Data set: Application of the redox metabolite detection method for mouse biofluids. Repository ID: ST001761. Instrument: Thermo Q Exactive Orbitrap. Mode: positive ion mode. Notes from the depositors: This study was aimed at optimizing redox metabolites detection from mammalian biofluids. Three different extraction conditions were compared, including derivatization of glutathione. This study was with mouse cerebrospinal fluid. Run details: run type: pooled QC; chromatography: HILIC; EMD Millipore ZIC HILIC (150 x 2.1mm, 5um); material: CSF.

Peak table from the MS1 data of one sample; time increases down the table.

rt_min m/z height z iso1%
15.19 142.948 1.5e4 - -
15.22 314.146 2.8e4 - -
15.22 143.048 2.1e4 - -
15.22 346.981 1.6e4 - -
15.24 127.123 2.5e4 - -
15.24 166.064 2.4e4 - -
15.24 193.122 2.3e4 - -
15.24 686.199 2.2e4 - -
15.24 268.190 1.9e4 - -
15.24 261.946 1.9e4 - -
15.24 306.300 1.8e4 - -
15.24 223.096 1.7e4 - -
15.24 294.206 1.6e4 - -
15.24 193.134 1.6e4 - -
15.27 221.074 2.1e4 - -
15.27 378.874 2.1e4 - -
15.27 266.914 1.9e4 - -
15.29 759.220 3.5e4 1 63
15.29 163.112 2.0e4 - -
15.29 172.141 1.9e4 - -
15.29 141.066 1.7e4 - -
15.29 708.487 1.6e4 - -
15.32 129.139 2.9e4 - -
15.32 217.107 2.7e4 - -
15.32 230.175 2.5e4 - -
15.32 336.310 2.4e4 - -
15.32 195.138 2.2e4 - -
15.32 96.081 1.9e4 - -
15.32 417.238 1.9e4 - -
15.32 126.128 1.7e4 - -
15.32 155.982 1.4e4 - -
15.37 203.143 1.6e4 - -
15.39 118.123 2.0e4 - -
15.39 87.044 1.8e4 - -
15.42 202.069 2.5e4 - -
15.42 472.339 2.4e4 - -
15.42 91.054 2.1e4 - -
15.42 213.185 2.0e4 - -
15.42 400.253 1.8e4 - -
15.42 121.101 1.7e4 - -
